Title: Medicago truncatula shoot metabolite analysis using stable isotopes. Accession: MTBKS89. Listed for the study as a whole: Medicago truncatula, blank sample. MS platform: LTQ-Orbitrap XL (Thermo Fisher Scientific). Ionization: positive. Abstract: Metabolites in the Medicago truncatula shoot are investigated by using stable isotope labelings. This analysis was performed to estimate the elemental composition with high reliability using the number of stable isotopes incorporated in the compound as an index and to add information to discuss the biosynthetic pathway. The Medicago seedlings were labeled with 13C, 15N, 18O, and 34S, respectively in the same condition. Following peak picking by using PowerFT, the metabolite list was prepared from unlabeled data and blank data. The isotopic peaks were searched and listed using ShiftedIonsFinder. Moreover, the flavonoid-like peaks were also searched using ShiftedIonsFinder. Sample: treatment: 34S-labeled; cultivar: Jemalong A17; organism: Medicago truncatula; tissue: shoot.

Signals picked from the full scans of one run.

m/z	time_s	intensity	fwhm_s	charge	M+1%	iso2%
498.174	1328	2.6e5	8	1	22	-
355.123	1328	1.9e5	10	-	-	-
553.203	1328	1.7e5	14	1	21	-
425.202	1330	2.4e5	10	-	-	-
373.149	1330	1.5e5	12	-	-	-
473.202	1332	5.4e5	26	-	-	-
455.249	1332	4.7e5	8	-	-	-
472.275	1332	3.7e5	8	-	-	-
399.186	1332	3.1e5	8	-	-	-
579.135	1332	2.6e5	10	1	25	-
247.101	1332	1.4e5	8	-	-	-
477.231	1332	1.4e5	8	-	-	-
450.197	1332	1.0e5	10	-	-	-
713.303	1332	9.4e4	12	-	-	-
217.073	1334	6.1e5	13	2	20	-
231.050	1334	2.2e5	13	1	11	-
634.307	1334	2.2e5	8	1	25	-
249.060	1334	2.0e5	13	-	-	-
433.138	1334	1.6e5	12	1	21	-
715.327	1334	1.2e5	8	-	-	-
458.166	1334	1.1e5	8	-	-	-
789.375	1334	9.4e4	8	-	-	-
379.100	1336	4.2e5	10	1	17	-
603.228	1336	3.4e5	8	1	25	-
343.126	1336	2.6e5	8	1	22	-
182.081	1336	1.9e5	8	-	-	-
679.369	1336	1.6e5	8	1	40	-
455.191	1336	1.5e5	12	1	20	-
198.036	1336	1.4e5	10	-	-	-
714.333	1336	1.2e5	8	-	-	-
127.039	1336	1.2e5	14	-	-	-
517.316	1336	1.1e5	8	1	31	-
303.134	1336	1.1e5	12	-	-	-
697.307	1336	1.0e5	10	-	-	-
218.549	1336	1.0e5	10	-	-	-
855.401	1336	9.7e4	8	-	-	-
200.563	1336	9.6e4	8	-	-	-
371.206	1338	1.5e5	10	-	-	-
230.102	1338	1.5e5	10	-	-	-
457.207	1338	1.3e5	15	1	21	-
872.428	1338	9.6e4	8	-	-	-
405.129	1340	2.3e5	8	1	21	-
289.176	1340	1.2e5	10	-	-	-
419.191	1340	1.0e5	10	-	-	-
102.034	1342	3.9e5	271	-	-	-
305.149	1342	3.2e5	10	-	-	-
517.170	1342	3.1e5	9	1	28	-
609.145	1342	2.5e5	11	1	28	-
552.208	1342	2.0e5	9	-	-	-
355.118	1342	1.1e5	14	1	18	-
383.181	1344	1.5e5	9	-	-	-
266.102	1344	1.2e5	11	-	-	-
410.107	1344	1.0e5	9	-	-	-
697.271	1346	5.5e5	9	1	36	-
492.244	1346	3.2e5	15	1	23	-
475.217	1346	1.8e5	17	-	-	-
209.154	1346	1.8e5	17	1	15	-
497.199	1346	1.6e5	15	1	21	-
512.203	1346	1.2e5	13	-	-	-
1066.432	1346	9.9e4	9	2	86	-
560.224	1346	9.6e4	13	1	27	-
478.265	1346	9.4e4	9	-	-	-
359.131	1349	2.9e5	11	1	14	-
544.229	1349	2.8e5	11	1	32	-
208.565	1349	2.0e5	11	-	-	-
548.224	1349	1.4e5	9	1	29	-
709.197	1349	1.3e5	9	-	-	-
366.176	1351	5.6e5	9	1	13	-
354.176	1351	4.7e5	11	1	16	-
272.109	1351	4.4e5	9	2	26	-
371.131	1351	3.2e5	9	1	13	-
214.565	1351	2.1e5	9	-	-	-
373.222	1351	1.1e5	9	-	-	-
127.112	1351	1.0e5	15	-	-	-
1089.512	1353	3.0e5	11	1	59	25
573.238	1353	2.6e5	9	2	49	-
1124.549	1353	2.6e5	9	1	51	-
635.309	1353	1.7e5	9	2	78	-
145.122	1353	1.5e5	11	-	-	-
521.332	1355	1.3e5	9	-	-	-
412.182	1357	2.8e5	9	-	-	-
181.122	1357	1.9e5	13	1	12	-
989.496	1357	1.4e5	18	1	42	-
530.214	1357	1.3e5	11	-	-	-
417.137	1357	1.3e5	11	-	-	-
349.132	1357	1.1e5	9	-	-	-
783.177	1357	1.1e5	9	-	-	-
306.191	1357	1.0e5	28	-	-	-
445.171	1362	3.2e5	11	-	-	-
175.039	1362	1.8e5	11	-	-	-
234.076	1362	1.5e5	11	-	-	-
206.081	1362	1.4e5	11	-	-	-
166.034	1362	1.3e5	9	-	-	-
274.069	1362	1.2e5	11	-	-	-
473.202	1364	4.4e5	11	1	24	-
957.469	1364	2.8e5	9	1	52	14
455.191	1364	2.3e5	13	1	28	-
462.197	1364	1.8e5	11	-	-	-
495.184	1364	1.4e5	13	-	-	-
379.150	1366	6.3e5	9	1	22	-
